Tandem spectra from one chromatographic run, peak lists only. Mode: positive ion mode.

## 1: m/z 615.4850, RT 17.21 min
173.0805 (28) | 177.0914 (24) | 303.2361 (25) | 332.2784 (18) | 391.3528 (19) | 411.1822 (22) | 411.9776 (20) | 535.7769 (19) | 613.0527 (19) | 615.4924 (100)

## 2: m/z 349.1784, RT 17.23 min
156.1084 (6) | 179.0250 (8) | 202.9629 (6) | 216.0629 (8) | 230.0914 (6) | 269.2120 (7) | 292.2300 (7) | 329.3213 (7) | 347.2571 (7) | 349.1826 (100)

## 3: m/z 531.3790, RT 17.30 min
158.9634 (1) | 294.9336 (1) | 361.0657 (1) | 382.0997 (1) | 463.4687 (1) | 509.3217 (1) | 523.7922 (1) | 528.2932 (1) | 528.3572 (2) | 531.3859 (100)

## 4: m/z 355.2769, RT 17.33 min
148.9191 (12) | 176.0941 (8) | 178.1682 (8) | 266.9900 (8) | 268.9966 (8) | 285.0022 (10) | 287.3336 (9) | 328.0144 (8) | 332.0459 (9) | 355.2822 (100)

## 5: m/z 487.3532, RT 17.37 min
173.0962 (2) | 226.9545 (2) | 281.2097 (2) | 361.2060 (2) | 369.1436 (2) | 370.3031 (2) | 371.3303 (2) | 423.2682 (2) | 485.4213 (2) | 487.3600 (100)

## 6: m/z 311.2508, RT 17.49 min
72.0079 (28) | 120.9432 (30) | 135.1189 (32) | 158.9761 (42) | 167.1877 (28) | 199.0012 (37) | 239.1590 (34) | 287.2260 (32) | 308.8732 (30) | 309.2060 (100)

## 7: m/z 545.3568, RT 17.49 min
120.0911 (8) | 186.1189 (9) | 302.9170 (8) | 439.6514 (10) | 479.1885 (9) | 487.0233 (9) | 512.3211 (10) | 541.3797 (9) | 543.3804 (16) | 545.3646 (100)

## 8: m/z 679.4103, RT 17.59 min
95.0835 (10) | 97.1028 (8) | 182.0840 (8) | 202.9538 (10) | 393.8128 (8) | 406.0318 (8) | 615.4843 (12) | 633.3276 (8) | 677.4512 (19) | 679.4185 (100)

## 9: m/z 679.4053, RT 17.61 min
299.2633 (51) | 301.1842 (53) | 322.8516 (48) | 537.4907 (49) | 546.9184 (63) | 554.4895 (51) | 568.4299 (59) | 615.4900 (98) | 676.8260 (62) | 677.4257 (100)

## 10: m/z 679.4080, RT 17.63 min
149.0796 (9) | 153.0547 (8) | 166.0932 (8) | 238.9867 (7) | 253.1154 (8) | 401.2331 (11) | 479.1059 (7) | 628.9188 (9) | 677.4333 (10) | 679.4167 (100)

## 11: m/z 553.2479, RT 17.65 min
154.9764 (28) | 299.2577 (100) | 300.2567 (39) | 352.8987 (43) | 447.2208 (29) | 487.3926 (30) | 546.0673 (35) | 550.6102 (39) | 551.4120 (29) | 551.6372 (40)

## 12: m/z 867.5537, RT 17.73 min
151.0765 (10) | 210.9912 (7) | 392.9213 (8) | 420.8844 (8) | 427.2454 (9) | 459.1572 (8) | 490.8653 (7) | 541.1573 (8) | 585.3329 (10) | 867.5649 (100)

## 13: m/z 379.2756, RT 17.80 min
70.0006 (61) | 104.0930 (59) | 139.8753 (54) | 199.0689 (64) | 199.9939 (70) | 341.2198 (66) | 377.1488 (56) | 377.2662 (74) | 377.3228 (100) | 377.3575 (64)

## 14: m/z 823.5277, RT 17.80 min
191.1131 (9) | 252.8752 (8) | 325.2039 (11) | 329.2493 (10) | 399.2916 (8) | 441.6994 (10) | 493.3874 (9) | 633.3998 (8) | 792.5522 (8) | 823.5392 (100)

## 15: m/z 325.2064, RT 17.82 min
109.1005 (92) | 110.1048 (70) | 126.1364 (75) | 218.8196 (66) | 264.2422 (67) | 282.1022 (67) | 285.2734 (97) | 286.6837 (70) | 295.8889 (88) | 323.1747 (100)

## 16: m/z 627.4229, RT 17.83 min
69.0910 (7) | 95.0606 (8) | 282.2727 (6) | 325.2112 (100) | 326.2149 (15) | 344.2671 (8) | 351.1888 (7) | 366.2552 (7) | 519.1715 (8) | 624.6249 (8)

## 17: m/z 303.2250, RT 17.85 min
177.9692 (46) | 181.2179 (49) | 201.9396 (53) | 211.9397 (84) | 228.9679 (50) | 243.0126 (50) | 247.7390 (67) | 277.6997 (55) | 286.6967 (53) | 301.1384 (100)

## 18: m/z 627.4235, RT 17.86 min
159.9865 (9) | 249.1538 (9) | 311.2957 (13) | 325.2106 (100) | 326.2148 (28) | 340.3534 (12) | 603.2949 (8) | 624.6307 (11) | 625.5191 (9) | 627.4328 (87)

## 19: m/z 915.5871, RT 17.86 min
325.2097 (39) | 326.2106 (7) | 455.3087 (4) | 615.4919 (12) | 616.4935 (4) | 645.3411 (8) | 646.3426 (8) | 646.3843 (4) | 673.3802 (6) | 915.6005 (100)

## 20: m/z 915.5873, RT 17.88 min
253.2550 (25) | 325.2081 (71) | 326.2333 (24) | 479.2762 (26) | 645.3487 (100) | 646.3487 (44) | 673.3797 (26) | 675.4039 (32) | 911.5861 (27) | 912.6226 (26)

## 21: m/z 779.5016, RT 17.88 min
184.0764 (13) | 192.9886 (8) | 204.8729 (7) | 261.1260 (7) | 353.2692 (7) | 442.3144 (7) | 496.3758 (7) | 664.3236 (7) | 777.7230 (7) | 779.5118 (100)

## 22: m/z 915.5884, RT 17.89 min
132.0665 (5) | 325.2107 (17) | 326.2124 (7) | 329.1227 (6) | 615.4975 (5) | 645.3450 (17) | 646.3571 (8) | 673.3846 (15) | 911.5905 (8) | 915.5975 (100)

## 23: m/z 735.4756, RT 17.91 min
165.1712 (71) | 325.2071 (71) | 427.2665 (71) | 455.3304 (95) | 506.7883 (75) | 523.4474 (76) | 529.1732 (92) | 591.5334 (100) | 592.5498 (83) | 665.1188 (79)

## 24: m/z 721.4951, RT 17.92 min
109.0983 (76) | 152.8456 (100) | 197.1190 (88) | 217.1049 (90) | 226.9578 (79) | 232.9820 (78) | 351.1399 (79) | 387.2023 (76) | 427.8013 (95) | 578.5060 (78)

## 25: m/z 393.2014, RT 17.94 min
113.0626 (35) | 122.0599 (50) | 125.1310 (42) | 164.9255 (37) | 295.1562 (36) | 325.2104 (100) | 375.2967 (53) | 391.1243 (71) | 391.2155 (35) | 391.2936 (39)

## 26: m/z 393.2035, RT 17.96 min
149.0235 (9) | 251.1555 (8) | 283.8590 (9) | 325.2079 (14) | 325.2486 (12) | 326.2083 (8) | 328.6599 (7) | 375.2946 (8) | 391.0688 (9) | 393.2048 (100)

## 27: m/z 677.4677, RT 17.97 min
268.2782 (66) | 299.0599 (64) | 324.1400 (78) | 329.2555 (66) | 331.7847 (63) | 337.1281 (75) | 587.3130 (63) | 675.4175 (70) | 675.5003 (100) | 675.6635 (95)

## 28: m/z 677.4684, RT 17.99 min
217.1938 (6) | 269.2669 (7) | 280.9759 (6) | 344.6798 (8) | 362.9326 (6) | 472.8967 (6) | 537.4810 (17) | 674.5748 (7) | 675.4669 (9) | 677.4765 (100)

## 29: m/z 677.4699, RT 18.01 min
261.1254 (7) | 325.2124 (7) | 404.8979 (7) | 537.4753 (8) | 538.4934 (10) | 607.3931 (7) | 661.5088 (7) | 675.4621 (11) | 675.6630 (13) | 677.4783 (100)

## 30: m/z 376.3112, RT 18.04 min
218.8962 (98) | 223.1511 (88) | 235.1454 (100) | 250.1604 (84) | 251.1879 (92) | 272.2218 (82) | 317.2125 (86) | 370.3499 (88) | 373.2743 (96) | 374.1824 (90)

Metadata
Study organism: Microbial and fungal isolates from lichen
Instrument: maXis
Material: agar culture extract
Study: Lichen isolates
